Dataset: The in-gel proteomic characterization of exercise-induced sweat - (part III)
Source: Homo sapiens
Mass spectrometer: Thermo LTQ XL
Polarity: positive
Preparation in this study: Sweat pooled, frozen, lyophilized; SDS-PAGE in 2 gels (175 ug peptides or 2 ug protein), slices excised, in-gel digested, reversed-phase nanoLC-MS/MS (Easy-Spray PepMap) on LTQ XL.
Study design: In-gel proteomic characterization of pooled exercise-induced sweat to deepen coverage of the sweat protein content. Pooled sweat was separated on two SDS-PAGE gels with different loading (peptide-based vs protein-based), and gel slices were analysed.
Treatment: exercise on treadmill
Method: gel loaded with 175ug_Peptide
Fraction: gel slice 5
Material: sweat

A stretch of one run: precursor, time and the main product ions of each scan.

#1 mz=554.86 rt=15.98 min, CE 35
159.02:26 415.18:22 417.37:39 419.00:103 424.91:21 439.99:87 440.82:237 442.39:21 448.82:20 453.08:29 454.70:40 458.77:34 460.35:129 460.98:390 462.05:20 478.16:131 479.01:32 479.67:22 492.11:50 492.97:37 494.12:22 509.26:62 513.85:65 516.64:45 517.62:52 518.86:138 524.96:26 528.34:27 534.86:48 535.98:361 536.78:999 537.85:232 545.10:39 554.96:221

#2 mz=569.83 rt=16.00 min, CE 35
432.91:70 433.98:85 454.94:246 455.86:144 472.91:99 474.13:39 475.13:106 475.91:172 489.59:26 511.52:26 523.71:34 525.78:45 531.81:32 532.98:43 533.75:92 534.83:26 539.72:23 542.08:29 549.77:73 550.85:283 551.81:999 552.83:122 568.24:22 569.61:182

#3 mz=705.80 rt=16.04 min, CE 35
423.98:98 533.03:47 567.43:42 568.94:284 569.92:312 573.92:69 576.07:43 589.84:42 590.81:289 591.75:591 608.37:56 609.58:241 611.18:336 611.92:338 617.16:53 619.72:123 620.86:97 628.30:100 629.34:100 630.03:44 631.71:50 632.78:50 642.34:56 659.61:72 663.86:44 667.70:86 668.91:147 669.69:123 677.26:67 681.94:46 684.66:55 685.84:81 687.05:812 687.81:999 688.60:97 705.82:124

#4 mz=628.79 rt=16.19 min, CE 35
424.13:45 424.91:255 425.85:44 470.79:54 491.58:123 492.47:119 493.16:132 513.87:364 514.74:445 531.68:73 532.80:57 533.85:315 534.86:618 543.29:44 544.05:54 551.45:52 552.61:92 564.79:130 565.91:83 572.94:72 581.58:63 582.76:128 583.85:93 585.97:48 586.74:52 590.76:49 591.78:116 592.91:126 598.07:40 607.67:66 608.98:275 609.77:999 610.73:882 611.68:106 619.45:51 628.49:115

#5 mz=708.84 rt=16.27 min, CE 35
521.04:50 571.90:77 572.87:822 577.87:51 590.54:106 593.22:46 594.12:321 594.77:957 597.02:78 611.91:170 614.81:796 615.94:56 619.48:46 620.75:125 622.86:45 624.92:52 627.97:63 632.05:101 632.81:104 634.86:61 642.37:57 662.12:103 662.87:132 663.70:176 664.79:184 667.96:107 672.77:412 678.57:99 687.56:95 688.84:150 690.24:576 690.87:999 691.76:140 693.44:92 698.29:51 708.67:267

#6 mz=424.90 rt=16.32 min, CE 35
158.97:999 249.02:31 294.96:36 297.25:26 310.47:73 311.40:33 328.28:24 329.01:28 330.89:451 349.08:31 350.38:23 352.13:21 353.77:24 378.08:29 379.39:32 380.57:76 381.63:44 388.85:70 389.93:53 394.14:35 396.05:20 397.14:36 398.51:23 405.04:156 406.27:423 406.95:794 407.87:140 424.78:144

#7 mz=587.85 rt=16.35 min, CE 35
451.16:107 451.99:46 471.88:23 472.92:96 473.90:247 491.55:80 492.78:170 493.67:239 494.40:23 510.58:43 511.56:29 514.78:23 534.07:30 541.80:26 542.80:48 543.84:37 544.97:27 549.83:62 551.06:67 551.84:60 555.76:33 558.20:29 567.86:120 569.21:450 569.95:999 570.95:338 572.85:25 577.79:31 587.78:116

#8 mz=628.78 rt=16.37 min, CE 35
424.89:199 440.74:34 491.74:108 492.89:155 510.21:32 512.58:51 513.86:227 514.88:251 532.65:129 533.80:181 534.74:487 540.35:42 543.00:41 553.15:32 565.33:41 570.79:41 573.72:42 574.69:33 581.56:38 583.02:47 584.21:126 585.13:34 585.74:43 586.93:53 587.73:50 591.03:72 592.55:281 596.91:52 600.17:50 607.86:56 608.69:146 609.88:999 610.82:925 611.97:32 619.66:47 628.64:112

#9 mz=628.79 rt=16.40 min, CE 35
424.03:39 424.92:163 430.91:29 491.00:52 491.92:75 492.91:160 497.11:37 513.87:313 514.84:209 531.11:37 531.78:48 533.68:330 534.84:403 538.01:25 542.80:25 543.83:32 552.06:76 552.85:67 565.24:47 568.37:39 569.25:32 581.74:38 582.72:24 583.93:41 585.24:29 586.76:27 590.80:54 592.00:120 592.81:131 600.90:52 601.95:32 608.62:111 609.77:930 610.82:999 612.07:100 628.83:114

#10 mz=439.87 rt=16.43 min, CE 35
303.06:73 324.95:35 325.96:184 343.87:36 344.87:146 345.84:115 346.93:22 354.18:29 365.85:27 367.08:20 367.91:23 379.94:27 396.15:88 401.00:22 404.07:73 408.72:22 409.80:24 419.13:59 420.84:557 421.81:999 422.85:92 439.83:181

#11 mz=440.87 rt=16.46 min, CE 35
159.00:279 284.23:22 303.86:74 304.93:61 306.15:20 325.80:152 326.92:68 343.85:48 346.00:29 346.90:140 356.03:30 359.86:33 361.12:25 361.97:23 366.00:37 394.25:23 396.28:65 397.09:28 398.92:39 399.58:44 403.61:22 404.93:23 405.86:24 412.54:23 413.26:61 419.93:27 421.79:780 422.87:999 424.04:205 438.69:47 440.80:161

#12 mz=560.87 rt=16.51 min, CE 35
158.95:25 275.35:28 289.24:25 312.16:44 375.15:26 424.03:35 424.95:200 430.88:36 446.05:50 446.81:290 464.75:62 465.81:106 466.75:561 475.73:51 483.02:31 483.91:69 484.92:84 488.26:21 489.41:25 500.10:35 512.33:25 514.24:30 514.94:49 516.12:51 516.94:37 520.09:44 522.82:55 524.10:22 524.86:185 528.60:37 539.95:26 540.80:94 541.83:250 542.76:999 543.84:148 560.69:143
